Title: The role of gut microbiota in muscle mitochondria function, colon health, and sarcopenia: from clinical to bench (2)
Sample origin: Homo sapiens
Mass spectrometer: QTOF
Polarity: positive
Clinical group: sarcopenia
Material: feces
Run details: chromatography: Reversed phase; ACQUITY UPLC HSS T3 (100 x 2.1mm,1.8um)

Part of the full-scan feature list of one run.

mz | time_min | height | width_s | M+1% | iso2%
347.183 | 5.14 | 4.1e2 | 31 | - | -
433.196 | 5.14 | 4.1e2 | 2 | - | -
563.353 | 5.14 | 2.8e2 | 13 | - | -
329.077 | 5.15 | 1.8e3 | 3 | - | -
162.032 | 5.15 | 7.7e2 | 3 | - | -
114.064 | 5.15 | 5.9e2 | 2 | - | -
225.148 | 5.15 | 5.4e2 | 27 | - | -
259.097 | 5.15 | 4.4e2 | 2 | - | -
99.979 | 5.15 | 3.9e2 | 20 | - | -
153.127 | 5.16 | 6.7e2 | 3 | - | -
98.070 | 5.16 | 5.3e2 | 3 | - | -
238.180 | 5.16 | 4.7e2 | 2 | - | -
239.164 | 5.17 | 3.4e2 | 7 | - | -
322.165 | 5.20 | 9.4e2 | 3 | - | -
345.144 | 5.20 | 7.2e2 | 5 | - | -
333.181 | 5.20 | 5.3e2 | 3 | - | -
627.337 | 5.20 | 4.3e2 | 3 | - | -
710.388 | 5.20 | 3.6e2 | 5 | - | -
187.064 | 5.20 | 3.3e2 | 13 | - | -
577.335 | 5.20 | 3.1e2 | 12 | - | -
255.159 | 5.21 | 8.3e2 | 3 | - | -
237.148 | 5.21 | 6.3e2 | 7 | - | -
487.204 | 5.22 | 6.5e2 | 3 | - | -
353.153 | 5.22 | 4.9e2 | 3 | - | -
465.222 | 5.22 | 4.6e2 | 3 | - | -
81.070 | 5.22 | 4.5e2 | 66 | - | -
308.111 | 5.22 | 4.4e2 | 3 | - | -
351.214 | 5.22 | 4.3e2 | 13 | - | -
113.060 | 5.22 | 2.8e2 | 7 | - | -
399.271 | 5.22 | 4.1e2 | 3 | - | -
290.195 | 5.22 | 4.0e2 | 5 | - | -
708.374 | 5.22 | 2.9e2 | 2 | - | -
424.259 | 5.23 | 9.2e2 | 4 | - | -
224.129 | 5.23 | 4.8e2 | 2 | - | -
181.123 | 5.23 | 3.5e2 | 10 | - | -
345.179 | 5.24 | 4.0e2 | 5 | - | -
293.136 | 5.24 | 3.8e2 | 4 | - | -
579.349 | 5.24 | 3.2e2 | 8 | - | -
319.163 | 5.24 | 2.8e2 | 4 | - | -
433.196 | 5.25 | 8.2e2 | 5 | - | -
365.193 | 5.26 | 5.3e2 | 51 | - | -
305.182 | 5.26 | 3.7e2 | 6 | - | -
383.203 | 5.26 | 3.6e2 | 3 | - | -
213.148 | 5.26 | 3.3e2 | 15 | - | -
455.178 | 5.27 | 4.1e2 | 3 | - | -
306.133 | 5.27 | 4.8e2 | 2 | - | -
408.273 | 5.27 | 4.3e2 | 2 | - | -
403.230 | 5.27 | 3.3e2 | 3 | - | -
351.190 | 5.28 | 4.6e2 | 3 | - | -
407.136 | 5.29 | 9.0e2 | 3 | - | -
413.315 | 5.29 | 5.8e2 | 4 | - | -
180.102 | 5.29 | 4.4e2 | 26 | - | -
309.087 | 5.30 | 7.4e2 | 3 | - | -
431.134 | 5.30 | 6.2e2 | 3 | - | -
377.126 | 5.30 | 5.4e2 | 3 | - | -
283.189 | 5.30 | 3.8e2 | 6 | - | -
775.364 | 5.31 | 5.3e2 | 2 | - | -
377.280 | 5.32 | 7.2e2 | 4 | - | -
293.184 | 5.32 | 3.4e2 | 3 | - | -
357.178 | 5.32 | 1.2e3 | 4 | - | -
405.177 | 5.32 | 4.9e2 | 2 | - | -
517.182 | 5.33 | 9.9e2 | 4 | - | -
189.023 | 5.34 | 6.4e2 | 3 | - | -
531.140 | 5.34 | 3.4e2 | 2 | - | -
515.166 | 5.35 | 9.1e2 | 3 | - | -
510.212 | 5.35 | 7.8e2 | 3 | - | -
195.039 | 5.35 | 6.7e2 | 3 | - | -
569.307 | 5.35 | 5.7e2 | 6 | - | -
271.025 | 5.35 | 4.3e2 | 2 | - | -
286.159 | 5.35 | 3.7e2 | 2 | - | -
239.163 | 5.35 | 2.2e2 | 3 | - | -
481.279 | 5.36 | 1.3e3 | 3 | 24 | -
503.261 | 5.36 | 8.1e2 | 3 | - | -
627.338 | 5.36 | 7.1e2 | 3 | - | -
681.345 | 5.36 | 4.9e2 | 2 | - | -
498.305 | 5.36 | 4.4e2 | 3 | - | -
265.142 | 5.36 | 2.6e2 | 2 | - | -
200.164 | 5.37 | 4.4e2 | 12 | - | -
607.302 | 5.38 | 7.5e2 | 4 | - | -
292.227 | 5.39 | 5.6e2 | 3 | - | -
397.256 | 5.40 | 3.2e2 | 5 | - | -
274.144 | 5.41 | 1.3e3 | 3 | - | -
296.126 | 5.41 | 5.0e2 | 2 | - | -
216.196 | 5.41 | 3.3e2 | 2 | - | -
298.141 | 5.42 | 5.3e2 | 3 | - | -
307.152 | 5.42 | 3.3e2 | 3 | - | -
552.360 | 5.43 | 7.9e2 | 4 | - | -
307.189 | 5.43 | 5.8e2 | 27 | - | -
267.158 | 5.43 | 5.8e2 | 4 | - | -
342.227 | 5.43 | 4.7e2 | 27 | - | -
380.089 | 5.44 | 8.5e2 | 3 | - | -
413.316 | 5.44 | 6.5e2 | 5 | - | -
251.126 | 5.44 | 3.1e2 | 4 | - | -
325.199 | 5.46 | 4.8e2 | 48 | - | -
338.967 | 5.46 | 3.1e2 | 5 | - | -
577.335 | 5.47 | 4.5e2 | 6 | - | -
262.981 | 5.47 | 3.1e2 | 4 | - | -
255.159 | 5.47 | 2.7e2 | 3 | - | -
104.993 | 5.47 | 2.6e2 | 3 | - | -
239.164 | 5.48 | 4.7e2 | 25 | - | -
418.212 | 5.49 | 7.5e2 | 6 | - | -
237.149 | 5.49 | 4.3e2 | 18 | - | -
279.157 | 5.50 | 4.2e2 | 39 | - | -
305.185 | 5.52 | 1.5e3 | 3 | 24 | -
274.144 | 5.52 | 1.4e3 | 4 | - | -
629.389 | 5.52 | 1.2e3 | 2 | - | -
334.274 | 5.52 | 7.6e2 | 4 | - | -
345.157 | 5.52 | 7.2e2 | 3 | - | -
345.178 | 5.52 | 5.9e2 | 3 | - | -
122.096 | 5.52 | 5.5e2 | 3 | - | -
327.168 | 5.52 | 4.8e2 | 3 | - | -
627.337 | 5.52 | 3.5e2 | 4 | - | -
617.330 | 5.52 | 3.0e2 | 4 | - | -
360.237 | 5.52 | 4.2e2 | 47 | - | -
272.128 | 5.54 | 8.4e2 | 4 | - | -
613.357 | 5.54 | 4.5e2 | 4 | - | -
419.194 | 5.56 | 5.1e2 | 3 | - | -
295.152 | 5.56 | 3.3e2 | 3 | - | -
318.227 | 5.56 | 2.7e2 | 5 | - | -
597.246 | 5.57 | 4.1e2 | 2 | - | -
213.148 | 5.57 | 2.6e2 | 5 | - | -
251.125 | 5.58 | 1.1e3 | 3 | - | -
101.950 | 5.58 | 1.1e3 | 139 | - | -
229.143 | 5.58 | 4.4e2 | 9 | - | -
397.256 | 5.58 | 2.9e2 | 4 | - | -
276.159 | 5.59 | 8.6e2 | 3 | - | -
508.364 | 5.60 | 4.3e2 | 3 | - | -
406.139 | 5.60 | 3.3e2 | 2 | - | -
241.105 | 5.60 | 2.9e2 | 3 | - | -
627.337 | 5.61 | 3.7e2 | 8 | - | -
742.332 | 5.61 | 3.2e2 | 3 | - | -
697.340 | 5.62 | 5.0e2 | 3 | - | -
210.113 | 5.62 | 3.8e2 | 3 | - | -
399.322 | 5.62 | 3.6e2 | 2 | - | -
500.239 | 5.62 | 3.6e2 | 2 | - | -
264.233 | 5.62 | 1.2e3 | 3 | - | -
556.252 | 5.62 | 4.3e2 | 2 | - | -
130.024 | 5.63 | 9.0e2 | 4 | - | -
559.192 | 5.63 | 5.7e2 | 3 | - | -
82.998 | 5.63 | 3.1e2 | 5 | - | -
554.237 | 5.64 | 5.2e2 | 3 | - | -
281.173 | 5.66 | 3.9e2 | 16 | - | -
427.266 | 5.66 | 9.8e2 | 7 | - | -
130.159 | 5.66 | 3.7e2 | 29 | - | -
95.085 | 5.67 | 4.6e2 | 44 | - | -
300.217 | 5.67 | 3.4e2 | 19 | - | -
311.139 | 5.67 | 3.3e2 | 2 | - | -
267.157 | 5.68 | 4.2e2 | 17 | - | -
272.128 | 5.68 | 3.5e2 | 3 | - | -
262.981 | 5.68 | 3.4e2 | 4 | - | -
104.993 | 5.68 | 3.2e2 | 9 | - | -
295.152 | 5.69 | 3.3e2 | 3 | - | -
697.339 | 5.70 | 3.9e2 | 13 | - | -
399.227 | 5.71 | 1.4e3 | 4 | - | -
304.212 | 5.71 | 5.3e2 | 3 | - | -
421.210 | 5.71 | 5.2e2 | 3 | - | -
401.277 | 5.71 | 4.4e2 | 4 | - | -
361.285 | 5.71 | 8.3e2 | 4 | - | -
251.163 | 5.71 | 6.5e2 | 5 | - | -
269.174 | 5.71 | 5.8e2 | 4 | - | -
676.344 | 5.71 | 4.4e2 | 5 | - | -
383.327 | 5.73 | 8.1e2 | 3 | - | -
223.169 | 5.73 | 4.7e2 | 37 | - | -
237.148 | 5.73 | 3.2e2 | 8 | - | -
204.098 | 5.74 | 6.8e2 | 3 | - | -
613.358 | 5.74 | 5.8e2 | 3 | - | -
347.182 | 5.74 | 3.1e2 | 5 | - | -
335.160 | 5.76 | 4.4e2 | 4 | - | -
597.246 | 5.76 | 3.8e2 | 2 | - | -
420.227 | 5.77 | 4.6e2 | 20 | - | -
665.314 | 5.77 | 3.5e2 | 7 | - | -
225.184 | 5.78 | 3.6e2 | 4 | - | -
262.981 | 5.78 | 3.0e2 | 2 | - | -
338.967 | 5.78 | 3.0e2 | 4 | - | -
244.191 | 5.79 | 1.5e3 | 3 | - | -
227.164 | 5.79 | 6.7e2 | 11 | - | -
643.332 | 5.79 | 5.6e2 | 17 | - | -
423.081 | 5.79 | 5.0e2 | 4 | - | -
345.180 | 5.79 | 4.1e2 | 5 | - | -
665.349 | 5.79 | 3.8e2 | 2 | - | -
436.223 | 5.79 | 3.8e2 | 6 | - | -
367.209 | 5.81 | 2.8e2 | 5 | - | -
335.195 | 5.81 | 2.7e2 | 4 | - | -
637.320 | 5.82 | 4.4e2 | 3 | - | -
335.219 | 5.82 | 4.0e2 | 8 | - | -
316.154 | 5.84 | 4.9e2 | 3 | - | -
626.361 | 5.84 | 3.2e2 | 4 | - | -
299.128 | 5.85 | 9.3e2 | 4 | - | -
275.175 | 5.85 | 7.0e2 | 3 | - | -
321.109 | 5.85 | 6.2e2 | 2 | - | -
619.228 | 5.85 | 4.4e2 | 2 | - | -
478.352 | 5.85 | 3.7e2 | 3 | - | -
675.357 | 5.86 | 3.6e2 | 3 | - | -
225.185 | 5.87 | 3.5e2 | 10 | - | -
289.097 | 5.88 | 5.5e2 | 3 | - | -
477.212 | 5.88 | 4.8e2 | 4 | - | -
353.230 | 5.88 | 3.4e2 | 8 | - | -
499.193 | 5.88 | 2.5e2 | 3 | - | -
455.229 | 5.89 | 3.4e2 | 2 | - | -
354.264 | 5.91 | 7.7e2 | 2 | - | -
